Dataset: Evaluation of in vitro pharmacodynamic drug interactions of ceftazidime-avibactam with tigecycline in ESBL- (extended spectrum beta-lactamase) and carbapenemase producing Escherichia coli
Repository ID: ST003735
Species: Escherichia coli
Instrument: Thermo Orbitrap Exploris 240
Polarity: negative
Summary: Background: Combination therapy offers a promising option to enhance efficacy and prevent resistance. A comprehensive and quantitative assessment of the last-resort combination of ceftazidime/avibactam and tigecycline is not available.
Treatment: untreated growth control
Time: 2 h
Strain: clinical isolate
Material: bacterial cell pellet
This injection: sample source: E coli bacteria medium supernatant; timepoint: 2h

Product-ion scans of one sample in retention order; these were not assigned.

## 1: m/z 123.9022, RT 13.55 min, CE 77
    51.8871/5
    54.7625/4
    65.1154/5
    70.5452/4
    94.0298/5
    107.4722/5
    109.7633/4
    123.9023/100

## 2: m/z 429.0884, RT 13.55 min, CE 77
    71.2835/72
    126.7056/68
    128.0355/88
    143.0461/100
    191.0705/70
    374.5101/63

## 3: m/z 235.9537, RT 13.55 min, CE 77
    59.0140/100
    59.8409/31
    61.9287/32
    73.6935/30
    82.1477/39

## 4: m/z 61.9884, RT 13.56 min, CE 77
    45.9935/7
    61.9885/100

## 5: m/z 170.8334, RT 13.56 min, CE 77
    48.1695/59
    59.7184/61
    75.0157/55
    76.6337/53
    170.8340/100

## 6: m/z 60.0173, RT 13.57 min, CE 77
    60.0173/100

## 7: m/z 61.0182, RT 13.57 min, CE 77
    61.0182/100

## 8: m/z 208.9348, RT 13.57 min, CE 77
    52.3900/97
    70.1626/94
    93.9959/100
    158.6245/90

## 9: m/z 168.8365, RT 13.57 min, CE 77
    43.1143/95
    44.9356/100
    63.4957/91

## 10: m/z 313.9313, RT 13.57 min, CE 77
    61.9884/100
    75.9715/15
    93.0859/16
    130.9540/15

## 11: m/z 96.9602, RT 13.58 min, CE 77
    76.9704/1
    78.9592/47
    79.9575/25
    96.9603/100

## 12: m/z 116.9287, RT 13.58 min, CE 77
    73.0295/8
    99.9259/37
    116.9287/100

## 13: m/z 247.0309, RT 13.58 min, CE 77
    64.2764/58
    64.9527/67
    77.0108/100
    82.6648/58
    92.5602/62

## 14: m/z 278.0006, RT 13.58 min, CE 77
    54.5061/98
    59.9346/100
    93.8383/91
    101.4764/99
    118.1915/92
    200.2826/79
    205.2186/93
    268.9684/84

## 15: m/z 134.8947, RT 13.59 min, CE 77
    46.0423/1
    99.9260/10
    134.8948/100

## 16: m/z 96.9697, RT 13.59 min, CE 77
    53.0724/3
    63.0382/3
    78.9592/100
    79.9575/48
    96.9696/29

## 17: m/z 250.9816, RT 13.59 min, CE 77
    67.7209/95
    96.7484/100
    210.3044/95

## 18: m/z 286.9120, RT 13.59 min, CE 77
    51.2461/14
    80.5767/17
    145.2877/18
    214.9140/18
    232.9250/100

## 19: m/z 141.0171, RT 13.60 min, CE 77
    59.0139/100

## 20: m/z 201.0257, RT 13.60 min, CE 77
    59.0139/100
    129.0451/3
    145.1429/3
    195.1593/4
    201.0266/5

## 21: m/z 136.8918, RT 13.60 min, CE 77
    99.9261/10
    136.8919/100

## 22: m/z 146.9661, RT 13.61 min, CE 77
    57.3885/4
    61.9884/100
    71.6991/4
    105.0299/4

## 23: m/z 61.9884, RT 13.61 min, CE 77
    45.9935/7
    61.9884/100

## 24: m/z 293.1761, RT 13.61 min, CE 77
    178.9185/7
    220.1479/56
    221.1547/100
    236.1052/58

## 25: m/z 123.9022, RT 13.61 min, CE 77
    41.0147/7
    62.7864/5
    75.3718/4
    105.0519/4
    123.9023/100

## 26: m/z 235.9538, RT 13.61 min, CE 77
    59.0140/100
    61.9883/29
    75.9728/29
    90.0270/31

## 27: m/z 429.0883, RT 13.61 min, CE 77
    97.0411/61
    113.9185/48
    128.0364/78
    143.0465/100
    252.7616/53

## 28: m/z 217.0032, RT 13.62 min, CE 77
    53.1178/11
    53.3746/9
    59.0139/100
    86.5998/9
    96.9602/15
    174.9928/22

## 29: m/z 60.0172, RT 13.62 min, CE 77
    60.0173/100

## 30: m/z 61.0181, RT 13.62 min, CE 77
    61.0181/100
